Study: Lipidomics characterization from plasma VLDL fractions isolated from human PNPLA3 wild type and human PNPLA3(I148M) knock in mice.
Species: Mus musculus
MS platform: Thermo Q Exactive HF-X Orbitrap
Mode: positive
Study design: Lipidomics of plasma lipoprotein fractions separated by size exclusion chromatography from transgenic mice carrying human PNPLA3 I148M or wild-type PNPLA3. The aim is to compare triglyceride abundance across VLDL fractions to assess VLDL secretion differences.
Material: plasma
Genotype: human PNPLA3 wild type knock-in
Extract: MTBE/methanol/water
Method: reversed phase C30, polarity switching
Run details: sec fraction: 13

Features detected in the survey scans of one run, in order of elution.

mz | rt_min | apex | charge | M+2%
233.1010 | 24.25 | 1.5e5 | - | -
966.0404 | 24.26 | 2.5e5 | - | -
1050.1339 | 24.26 | 2.4e5 | - | -
990.8660 | 24.26 | 2.3e5 | - | -
320.2558 | 24.26 | 1.9e5 | - | -
313.1982 | 24.26 | 1.9e5 | - | -
272.1857 | 24.26 | 1.7e5 | - | -
407.3347 | 24.26 | 1.7e5 | - | -
494.4778 | 24.26 | 1.6e5 | - | -
216.1457 | 24.26 | 1.4e5 | - | -
217.1198 | 24.26 | 1.4e5 | - | -
1099.0927 | 24.28 | 3.4e5 | - | -
297.1670 | 24.28 | 2.1e5 | - | -
268.1399 | 24.28 | 1.8e5 | - | -
252.1453 | 24.28 | 1.3e5 | - | -
577.5704 | 24.29 | 1.8e5 | - | -
335.9783 | 24.29 | 1.7e5 | - | -
222.1713 | 24.29 | 1.4e5 | - | -
270.1561 | 24.29 | 1.4e5 | - | -
295.1512 | 24.29 | 1.3e5 | - | -
281.1723 | 24.31 | 1.6e5 | - | -
338.2175 | 24.32 | 2.0e5 | - | -
875.7562 | 24.32 | 1.8e5 | - | -
255.1450 | 24.32 | 1.6e5 | - | -
600.4687 | 24.32 | 1.5e5 | - | -
310.1122 | 24.32 | 1.4e5 | - | -
361.2330 | 24.32 | 1.3e5 | - | -
248.1120 | 24.34 | 2.2e5 | - | -
209.1649 | 24.34 | 1.7e5 | - | -
365.1924 | 24.34 | 1.6e5 | - | -
214.1802 | 24.34 | 1.6e5 | - | -
254.1610 | 24.34 | 1.6e5 | - | -
281.2336 | 24.34 | 1.3e5 | - | -
339.1389 | 24.35 | 4.7e5 | - | -
685.4362 | 24.35 | 3.3e5 | 1 | -
408.3323 | 24.35 | 2.3e5 | - | -
278.2690 | 24.35 | 1.9e5 | - | -
309.1534 | 24.35 | 1.8e5 | - | -
264.1811 | 24.35 | 1.4e5 | - | -
371.1023 | 24.35 | 1.3e5 | - | -
288.1300 | 24.35 | 1.2e5 | - | -
281.1220 | 24.37 | 4.2e5 | - | -
261.0658 | 24.37 | 2.3e5 | - | -
769.6930 | 24.37 | 1.8e5 | - | -
339.2139 | 24.37 | 1.6e5 | - | -
365.1549 | 24.37 | 1.5e5 | - | -
1071.9392 | 24.37 | 1.5e5 | - | -
1183.1863 | 24.38 | 1.4e5 | - | -
475.3937 | 24.40 | 1.9e5 | - | -
268.1397 | 24.40 | 1.6e5 | - | -
311.2079 | 24.40 | 1.5e5 | - | -
1077.1618 | 24.40 | 1.5e5 | - | -
321.2642 | 24.41 | 1.8e5 | - | -
341.1933 | 24.41 | 1.8e5 | - | -
213.0982 | 24.42 | 3.9e5 | - | -
271.1764 | 24.42 | 1.9e5 | - | -
378.3211 | 24.42 | 1.8e5 | - | -
524.3676 | 24.42 | 1.6e5 | - | -
384.3473 | 24.42 | 1.6e5 | - | -
571.4620 | 24.42 | 1.5e5 | - | -
263.1866 | 24.44 | 1.6e5 | - | -
1044.0323 | 24.44 | 1.5e5 | - | -
341.2298 | 24.44 | 1.4e5 | - | -
743.6782 | 24.45 | 1.7e5 | - | -
420.3320 | 24.45 | 1.7e5 | - | -
1100.0946 | 24.45 | 1.6e5 | - | -
217.1198 | 24.45 | 1.5e5 | - | -
216.1455 | 24.45 | 1.4e5 | - | -
302.2335 | 24.45 | 1.4e5 | - | -
308.2431 | 24.47 | 2.3e5 | - | -
679.6350 | 24.47 | 2.3e5 | - | -
275.1467 | 24.47 | 1.5e5 | - | -
815.7167 | 24.47 | 1.5e5 | - | -
323.2185 | 24.47 | 1.3e5 | - | -
294.1551 | 24.48 | 2.1e5 | - | -
251.1253 | 24.48 | 1.5e5 | - | -
335.9782 | 24.50 | 1.6e5 | - | -
305.1573 | 24.50 | 1.5e5 | - | -
257.1724 | 24.50 | 1.3e5 | - | -
322.2718 | 24.50 | 1.3e5 | - | -
297.1923 | 24.50 | 1.3e5 | - | -
235.1916 | 24.51 | 1.6e5 | - | -
361.2331 | 24.51 | 1.2e5 | - | -
211.1441 | 24.51 | 1.2e5 | - | -
440.3138 | 24.53 | 1.5e5 | - | -
730.6557 | 24.53 | 1.4e5 | - | -
205.0748 | 24.53 | 1.4e5 | - | -
279.1574 | 24.54 | 1.5e5 | - | -
573.9007 | 24.56 | 4.2e5 | - | -
421.3649 | 24.56 | 1.5e5 | - | -
339.2503 | 24.56 | 1.3e5 | - | -
248.1241 | 24.57 | 2.2e5 | - | -
295.1514 | 24.57 | 1.7e5 | - | -
496.3846 | 24.57 | 1.5e5 | - | -
211.0966 | 24.57 | 1.4e5 | - | -
255.1449 | 24.59 | 1.7e5 | - | -
1071.9394 | 24.59 | 1.5e5 | - | -
225.2073 | 24.59 | 1.3e5 | - | -
332.1488 | 24.60 | 1.7e5 | - | -
230.1751 | 24.60 | 1.5e5 | - | -
549.4818 | 24.61 | 1.8e5 | - | -
1077.1623 | 24.61 | 1.6e5 | - | -
293.2085 | 24.61 | 1.4e5 | - | -
669.6283 | 24.64 | 1.9e5 | - | -
216.1595 | 24.64 | 1.7e5 | - | -
751.6328 | 24.66 | 2.8e5 | - | -
432.2381 | 24.66 | 2.2e5 | - | -
268.1398 | 24.66 | 1.9e5 | - | -
264.1810 | 24.66 | 1.5e5 | - | -
297.1921 | 24.66 | 1.3e5 | - | -
680.5787 | 24.67 | 3.9e5 | - | -
341.1116 | 24.67 | 2.5e5 | - | -
263.1491 | 24.67 | 2.5e5 | - | -
452.3582 | 24.67 | 2.2e5 | - | -
477.4783 | 24.67 | 1.9e5 | - | -
341.2297 | 24.67 | 1.7e5 | - | -
815.7173 | 24.67 | 1.7e5 | - | -
791.6899 | 24.67 | 1.6e5 | - | -
240.1808 | 24.67 | 1.3e5 | - | -
453.3981 | 24.69 | 1.9e5 | - | -
325.2598 | 24.69 | 1.6e5 | - | -
875.7559 | 24.69 | 1.5e5 | - | -
320.1464 | 24.69 | 1.3e5 | - | -
337.1044 | 24.70 | 3.2e5 | - | -
373.1832 | 24.70 | 2.1e5 | - | -
207.1492 | 24.70 | 2.0e5 | - | -
757.6933 | 24.70 | 1.9e5 | - | -
565.5375 | 24.70 | 1.7e5 | - | -
309.1671 | 24.70 | 1.6e5 | - | -
420.3317 | 24.70 | 1.5e5 | - | -
293.1720 | 24.70 | 1.5e5 | - | -
309.1304 | 24.72 | 2.6e5 | - | -
357.1519 | 24.72 | 1.6e5 | - | -
263.1115 | 24.72 | 1.5e5 | - | -
229.1048 | 24.73 | 1.9e5 | - | -
1100.0946 | 24.73 | 1.9e5 | - | -
382.3162 | 24.73 | 1.3e5 | - | -
364.3051 | 24.73 | 1.3e5 | - | -
240.1706 | 24.75 | 2.3e5 | - | -
263.0815 | 24.75 | 2.1e5 | - | -
266.1475 | 24.75 | 1.9e5 | - | -
270.1559 | 24.75 | 1.7e5 | - | -
259.1517 | 24.75 | 1.7e5 | - | -
577.5698 | 24.75 | 1.5e5 | - | -
242.1247 | 24.75 | 1.3e5 | - | -
430.3643 | 24.76 | 1.9e5 | - | -
224.9431 | 24.76 | 1.9e5 | - | -
249.1330 | 24.76 | 1.7e5 | - | -
908.9739 | 24.76 | 1.7e5 | - | -
240.1530 | 24.76 | 1.5e5 | - | -
274.1508 | 24.76 | 1.3e5 | - | -
770.6894 | 24.77 | 3.3e5 | - | -
730.6573 | 24.77 | 1.8e5 | - | -
204.1240 | 24.77 | 1.8e5 | - | -
220.1057 | 24.77 | 1.5e5 | - | -
1126.1211 | 24.79 | 3.1e5 | - | -
321.2643 | 24.79 | 2.1e5 | - | -
351.3297 | 24.79 | 2.1e5 | - | -
1044.0318 | 24.79 | 1.9e5 | - | -
378.3208 | 24.79 | 1.6e5 | - | -
367.1708 | 24.79 | 1.5e5 | - | -
414.2699 | 24.79 | 1.3e5 | - | -
409.3120 | 24.80 | 4.1e5 | - | -
207.0851 | 24.80 | 3.9e5 | - | -
265.1269 | 24.80 | 2.6e5 | - | -
255.2179 | 24.80 | 1.9e5 | - | -
453.3254 | 24.80 | 1.8e5 | - | -
739.7049 | 24.80 | 1.6e5 | - | -
361.2329 | 24.80 | 1.6e5 | - | -
638.6278 | 24.80 | 1.4e5 | - | -
392.3134 | 24.82 | 4.0e5 | - | -
210.0850 | 24.82 | 2.1e5 | - | -
278.1601 | 24.82 | 1.9e5 | - | -
222.1713 | 24.82 | 1.5e5 | - | -
1071.9404 | 24.82 | 1.5e5 | - | -
245.1607 | 24.82 | 1.4e5 | - | -
224.1585 | 24.82 | 1.3e5 | - | -
369.2976 | 24.83 | 2.8e5 | - | -
466.3758 | 24.83 | 1.7e5 | - | -
476.3070 | 24.83 | 1.6e5 | - | -
204.1595 | 24.85 | 2.1e5 | - | -
1182.1842 | 24.85 | 1.7e5 | - | -
419.3150 | 24.85 | 1.7e5 | - | -
339.2138 | 24.85 | 1.7e5 | - | -
1128.1253 | 24.85 | 1.6e5 | - | -
1098.0889 | 24.86 | 3.8e5 | - | -
1155.1557 | 24.86 | 2.0e5 | - | -
278.2688 | 24.86 | 1.7e5 | - | -
509.4743 | 24.86 | 1.5e5 | - | -
407.3347 | 24.86 | 1.4e5 | - | -
444.3236 | 24.88 | 2.0e5 | - | -
830.7101 | 24.89 | 1.9e5 | - | -
706.5941 | 24.89 | 1.3e5 | - | -
211.0966 | 24.89 | 1.3e5 | - | -
208.1445 | 24.89 | 1.2e5 | - | -
726.6113 | 24.91 | 3.0e5 | - | -
409.1982 | 24.91 | 2.5e5 | - | -
990.8658 | 24.91 | 2.3e5 | - | -
547.2888 | 24.91 | 2.2e5 | - | -
319.2843 | 24.91 | 2.1e5 | - | -
255.2178 | 24.91 | 1.9e5 | - | -
440.3139 | 24.91 | 1.8e5 | - | -
216.1594 | 24.91 | 1.6e5 | - | -
230.1751 | 24.91 | 1.3e5 | - | -
272.1547 | 24.92 | 3.9e5 | - | -
344.1761 | 24.92 | 3.7e5 | - | -
227.1002 | 24.92 | 3.7e5 | - | -
477.4782 | 24.92 | 1.9e5 | - | -
286.2375 | 24.92 | 1.9e5 | - | -
735.6378 | 24.92 | 1.8e5 | - | -
224.1500 | 24.92 | 1.8e5 | - | -
251.1253 | 24.92 | 1.6e5 | - | -
686.4398 | 24.92 | 1.6e5 | - | -
494.4772 | 24.92 | 1.5e5 | - | -
340.3322 | 24.93 | 2.3e5 | - | -
207.1492 | 24.93 | 1.9e5 | - | -
309.1670 | 24.93 | 1.9e5 | - | -
740.7012 | 24.93 | 1.8e5 | - | -
228.1456 | 24.93 | 1.7e5 | - | -
357.1883 | 24.93 | 1.4e5 | - | -
217.1197 | 24.95 | 1.7e5 | - | -
969.8889 | 24.95 | 1.5e5 | - | -
791.6898 | 24.95 | 1.4e5 | - | -
761.6705 | 24.96 | 3.1e5 | - | -
384.3471 | 24.96 | 1.7e5 | - | -
252.1451 | 24.96 | 1.6e5 | - | -
212.1951 | 24.96 | 1.4e5 | - | -
321.1665 | 24.98 | 1.5e5 | - | -
743.6782 | 24.99 | 2.1e5 | - | -
565.5371 | 24.99 | 1.8e5 | - | -
658.5110 | 24.99 | 1.8e5 | - | -
209.1648 | 24.99 | 1.6e5 | - | -
1183.1868 | 24.99 | 1.6e5 | - | -
327.1777 | 25.01 | 2.6e5 | - | -
571.4616 | 25.01 | 1.8e5 | - | -
214.2166 | 25.01 | 1.5e5 | - | -
937.0054 | 25.02 | 2.7e5 | - | -
563.5338 | 25.02 | 2.1e5 | - | -
407.3346 | 25.02 | 1.6e5 | - | -
295.1511 | 25.02 | 1.6e5 | - | -
278.2689 | 25.02 | 1.5e5 | - | -
335.9781 | 25.02 | 1.3e5 | - | -
875.7563 | 25.04 | 1.7e5 | - | -
310.1120 | 25.04 | 1.6e5 | - | -
496.3847 | 25.05 | 1.9e5 | - | -
313.9962 | 25.05 | 1.8e5 | - | -
276.1568 | 25.05 | 1.7e5 | - | -
275.1465 | 25.05 | 1.6e5 | - | -
329.2445 | 25.05 | 1.5e5 | - | -
281.2334 | 25.05 | 1.5e5 | - | -
518.2598 | 25.07 | 2.1e5 | - | -
249.1330 | 25.07 | 2.0e5 | - | -
271.1764 | 25.07 | 1.6e5 | - | -
989.8626 | 25.08 | 3.0e5 | - | -
705.5909 | 25.08 | 2.6e5 | - | -
365.1359 | 25.08 | 2.5e5 | - | -
421.3518 | 25.08 | 2.0e5 | - | -
509.4744 | 25.08 | 1.7e5 | - | -
257.1141 | 25.08 | 1.5e5 | - | -
321.2644 | 25.09 | 1.6e5 | - | -
638.6278 | 25.09 | 1.6e5 | - | -
859.7619 | 25.09 | 1.4e5 | - | -
374.3028 | 25.11 | 4.5e5 | - | -
986.8901 | 25.11 | 3.3e5 | - | -
356.2852 | 25.11 | 2.8e5 | - | -
769.6934 | 25.11 | 2.0e5 | - | -
1100.0946 | 25.11 | 1.7e5 | - | -
787.6873 | 25.12 | 2.3e5 | - | -
242.1247 | 25.12 | 1.3e5 | - | -
335.2189 | 25.14 | 1.8e5 | - | -
240.1530 | 25.14 | 1.5e5 | - | -
299.2193 | 25.14 | 1.3e5 | - | -
669.6282 | 25.15 | 1.7e5 | - | -
283.2243 | 25.17 | 3.7e5 | - | -
1127.1242 | 25.17 | 3.1e5 | - | -
311.2556 | 25.17 | 2.2e5 | - | -
533.5409 | 25.17 | 1.9e5 | - | -
216.1594 | 25.17 | 1.9e5 | - | -
667.6625 | 25.17 | 1.9e5 | - | -
549.4820 | 25.17 | 1.6e5 | - | -
231.1201 | 25.18 | 3.1e5 | - | -
637.6245 | 25.18 | 2.4e5 | - | -
228.1455 | 25.18 | 1.7e5 | - | -
547.2889 | 25.18 | 1.7e5 | - | -
214.2165 | 25.18 | 1.6e5 | - | -
658.5106 | 25.20 | 1.8e5 | - | -
278.1600 | 25.20 | 1.8e5 | - | -
1077.1626 | 25.20 | 1.6e5 | - | -
452.3579 | 25.21 | 1.7e5 | - | -
229.1047 | 25.21 | 1.4e5 | - | -
288.1301 | 25.21 | 1.3e5 | - | -
744.6744 | 25.23 | 2.1e5 | - | -
335.9781 | 25.23 | 1.6e5 | - | -
204.1595 | 25.24 | 1.7e5 | - | -
263.1249 | 25.30 | 4.6e5 | - | -
297.1220 | 25.30 | 4.2e5 | - | -
457.2772 | 25.30 | 2.4e5 | - | -
316.1725 | 25.30 | 2.4e5 | - | -
425.2872 | 25.30 | 2.3e5 | - | -
248.1120 | 25.30 | 2.2e5 | - | -
261.1961 | 25.30 | 2.1e5 | - | -
248.1868 | 25.30 | 2.0e5 | - | -
338.2175 | 25.30 | 1.7e5 | - | -
341.2661 | 25.31 | 4.6e5 | - | -
214.1298 | 25.31 | 4.5e5 | - | -
295.2129 | 25.31 | 4.4e5 | - | -
224.1758 | 25.31 | 4.0e5 | - | -
385.2924 | 25.31 | 3.5e5 | - | -
276.1567 | 25.31 | 3.1e5 | - | -
293.2698 | 25.31 | 3.0e5 | - | -
281.1596 | 25.31 | 2.6e5 | - | -
212.1758 | 25.31 | 2.4e5 | - | -
210.0985 | 25.31 | 2.4e5 | - | -
320.1462 | 25.31 | 2.3e5 | - | -
270.1424 | 25.31 | 2.2e5 | - | -
343.2455 | 25.31 | 2.1e5 | - | -
429.3188 | 25.31 | 2.1e5 | - | -
245.1361 | 25.31 | 2.0e5 | - | -
243.0914 | 25.31 | 2.0e5 | - | -
230.1014 | 25.31 | 1.8e5 | - | -
255.0750 | 25.33 | 4.7e5 | - | -
277.1403 | 25.33 | 4.7e5 | - | -
279.1816 | 25.33 | 4.7e5 | - | -
221.1012 | 25.33 | 4.6e5 | - | -
243.1453 | 25.33 | 4.5e5 | - | -
361.2329 | 25.33 | 4.5e5 | - | -
244.1404 | 25.33 | 4.3e5 | - | -
309.2280 | 25.33 | 3.8e5 | - | -
258.1561 | 25.33 | 3.6e5 | - | -
210.1602 | 25.33 | 3.5e5 | - | -
231.1351 | 25.33 | 3.2e5 | - | -
271.1765 | 25.33 | 3.0e5 | - | -
216.1456 | 25.33 | 2.4e5 | - | -
311.2076 | 25.33 | 2.3e5 | - | -
413.3232 | 25.33 | 2.2e5 | - | -
347.1936 | 25.33 | 2.2e5 | - | -
204.1240 | 25.33 | 2.1e5 | - | -
305.1571 | 25.33 | 2.1e5 | - | -
295.2491 | 25.34 | 4.7e5 | - | -
235.1188 | 25.34 | 4.1e5 | - | -
296.1330 | 25.34 | 3.9e5 | - | -
240.1080 | 25.34 | 3.6e5 | - | -
282.1173 | 25.34 | 3.3e5 | - | -
255.1450 | 25.34 | 3.2e5 | - | -
297.1921 | 25.34 | 2.7e5 | - | -
343.2241 | 25.34 | 2.3e5 | - | -
257.1144 | 25.34 | 2.2e5 | - | -
296.2078 | 25.34 | 2.2e5 | - | -
277.0692 | 25.34 | 2.1e5 | - | -
321.2645 | 25.34 | 2.0e5 | - | -
252.1086 | 25.34 | 1.8e5 | - | -
263.1867 | 25.36 | 4.7e5 | - | -
269.1971 | 25.36 | 4.6e5 | - | -
254.1243 | 25.36 | 4.4e5 | - | -
267.1564 | 25.36 | 3.8e5 | - | -
295.9564 | 25.36 | 3.5e5 | - | -
392.9937 | 25.36 | 3.5e5 | - | -
330.1881 | 25.36 | 3.3e5 | - | -
267.1441 | 25.36 | 3.3e5 | - | -
282.1922 | 25.36 | 3.3e5 | - | -
293.1972 | 25.36 | 3.2e5 | - | -
274.1508 | 25.36 | 3.0e5 | - | -
359.2914 | 25.36 | 2.9e5 | - | -
369.2245 | 25.36 | 2.7e5 | - | -
285.1921 | 25.36 | 2.7e5 | - | -
336.1775 | 25.36 | 2.7e5 | - | -
232.1545 | 25.36 | 2.7e5 | - | -
251.1614 | 25.36 | 2.7e5 | - | -
241.1294 | 25.36 | 2.6e5 | - | -
322.1621 | 25.36 | 2.6e5 | - | -
293.1607 | 25.36 | 2.5e5 | - | -
387.3229 | 25.36 | 2.5e5 | - | -
285.1557 | 25.36 | 2.5e5 | - | -
387.2103 | 25.36 | 2.4e5 | - | -
381.2241 | 25.36 | 2.4e5 | - | -
356.9089 | 25.36 | 2.4e5 | - | -
343.2091 | 25.36 | 2.4e5 | - | -
222.1713 | 25.36 | 2.3e5 | - | -
340.1724 | 25.36 | 2.2e5 | - | -
256.1403 | 25.36 | 2.1e5 | - | -
276.1453 | 25.36 | 2.1e5 | - | -
291.2538 | 25.36 | 2.1e5 | - | -
379.2452 | 25.36 | 2.0e5 | - | -
242.1247 | 25.36 | 1.9e5 | - | -
292.2130 | 25.36 | 1.9e5 | - | -
319.1499 | 25.36 | 1.7e5 | - | -
295.1767 | 25.36 | 1.7e5 | - | -
317.1568 | 25.37 | 4.5e5 | - | -
355.2089 | 25.37 | 4.5e5 | - | -
356.2034 | 25.37 | 4.4e5 | - | -
210.1349 | 25.37 | 3.8e5 | - | -
282.1559 | 25.37 | 3.7e5 | - | -
291.1814 | 25.37 | 3.6e5 | - | -
261.1708 | 25.37 | 3.6e5 | - | -
372.1989 | 25.37 | 3.3e5 | - | -
277.2022 | 25.37 | 3.1e5 | - | -
329.1567 | 25.37 | 3.1e5 | - | -
451.2033 | 25.37 | 3.1e5 | - | -
249.1336 | 25.37 | 3.1e5 | - | -
357.1881 | 25.37 | 3.0e5 | - | -
